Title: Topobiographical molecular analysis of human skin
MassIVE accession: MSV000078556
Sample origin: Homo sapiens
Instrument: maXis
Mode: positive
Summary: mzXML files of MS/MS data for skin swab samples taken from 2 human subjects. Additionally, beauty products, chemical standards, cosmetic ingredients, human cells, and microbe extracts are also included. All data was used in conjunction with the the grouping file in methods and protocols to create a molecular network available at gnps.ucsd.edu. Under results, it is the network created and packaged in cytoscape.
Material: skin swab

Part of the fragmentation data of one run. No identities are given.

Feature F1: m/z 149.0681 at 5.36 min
104.9482 (12), 105.0337 (100), 106.0365 (37), 139.9880 (11)

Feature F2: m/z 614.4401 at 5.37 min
120.0835 (4), 121.1009 (4), 183.0346 (4), 252.2669 (15), 257.9309 (4), 264.2700 (6), 265.2735 (6), 269.0220 (4), 282.2789 (100), 283.2853 (17), 284.2881 (5), 300.2895 (67), 301.2906 (29), 302.2956 (5), 337.1065 (4), 338.1107 (4), 338.1932 (4), 612.3387 (6)

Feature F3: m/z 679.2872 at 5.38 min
105.0339 (8), 111.0550 (8), 124.0836 (8), 133.1003 (9), 163.0742 (13), 166.0941 (8), 199.1723 (9), 284.0805 (8), 337.1041 (56), 338.1050 (13), 362.3280 (15), 363.3311 (12), 365.1349 (100), 365.2035 (12), 366.1393 (14), 367.1350 (11), 428.1382 (9), 523.6556 (9)

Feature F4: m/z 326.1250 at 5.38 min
95.0851 (15), 105.0333 (67), 106.0324 (15), 117.0721 (14), 149.0588 (37), 161.1277 (17), 189.0434 (16), 197.1238 (15), 227.1650 (33), 240.2290 (18), 267.2680 (52), 268.2725 (16), 275.2072 (18), 280.2641 (35), 285.2782 (100), 286.2821 (21), 303.0795 (16), 309.1983 (17)

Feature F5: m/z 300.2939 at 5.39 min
95.0862 (6), 105.0310 (7), 131.1008 (7), 133.9894 (7), 178.1639 (6), 199.9812 (7), 223.1326 (8), 239.2358 (16), 240.2274 (6), 257.2478 (21), 257.2799 (7), 263.2425 (6), 281.0493 (7), 281.1026 (6), 282.2784 (100), 283.2802 (11), 284.1911 (6), 285.2863 (7)

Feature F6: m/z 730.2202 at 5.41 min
105.0340 (27), 149.0605 (24), 179.0048 (12), 197.0127 (10), 215.0257 (11), 284.0631 (8), 294.0246 (10), 337.1034 (10), 373.6613 (9), 384.7257 (7), 416.0655 (50), 417.0703 (15), 434.0740 (100), 435.0815 (34), 436.0773 (25), 726.5639 (9), 727.5906 (10), 727.9950 (8)

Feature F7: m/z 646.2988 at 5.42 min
105.0335 (5), 149.0600 (33), 150.0623 (5), 315.1222 (17), 316.1255 (4), 317.1227 (1), 332.1465 (5), 332.3152 (4), 333.1553 (2), 337.1049 (100)

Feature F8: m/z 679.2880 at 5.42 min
103.0565 (9), 121.0987 (7), 149.0597 (8), 234.0828 (9), 250.1046 (7), 291.0493 (7), 313.1721 (7), 313.2037 (8), 337.1051 (51), 338.1049 (22), 339.1096 (7), 360.1617 (9), 365.1350 (100), 366.1386 (34), 367.2040 (7), 385.1393 (7), 495.2487 (8), 525.5046 (7)

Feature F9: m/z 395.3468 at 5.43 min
92.0582 (14), 93.0413 (15), 95.0135 (17), 97.0749 (14), 110.0711 (100), 147.0832 (14), 149.0597 (15), 155.1031 (20), 156.0758 (78), 208.0515 (15), 282.0869 (16), 287.1617 (15), 337.0995 (17), 338.1165 (18), 371.1867 (15), 376.2949 (17), 377.2943 (15), 388.1730 (15)

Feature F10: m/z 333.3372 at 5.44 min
105.0334 (28), 106.0361 (1), 149.0592 (100), 150.0637 (12), 151.0609 (2), 163.1022 (1), 197.0122 (1), 248.9457 (1), 253.0593 (2), 266.2833 (1), 296.0086 (1), 296.2954 (5), 297.2447 (1), 297.2961 (1), 309.0726 (1), 314.3043 (7), 315.3080 (1), 331.1831 (1)

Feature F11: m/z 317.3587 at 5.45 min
97.9033 (3), 99.0911 (3), 105.0339 (25), 106.0370 (6), 111.1152 (4), 123.1190 (4), 127.0735 (3), 141.9543 (3), 149.0590 (100), 149.1326 (4), 150.0631 (15), 151.0681 (3), 163.0819 (4), 179.1765 (3), 241.0849 (3), 245.2245 (4), 297.1830 (3), 299.2740 (5)

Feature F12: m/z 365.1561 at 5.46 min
103.0181 (64), 105.0349 (70), 127.0421 (58), 135.1172 (64), 139.1096 (61), 197.0847 (70), 224.1405 (58), 245.0991 (64), 261.2270 (64), 281.2794 (76), 319.0291 (58), 323.1651 (100), 324.0343 (61), 362.3607 (58), 363.1589 (58)
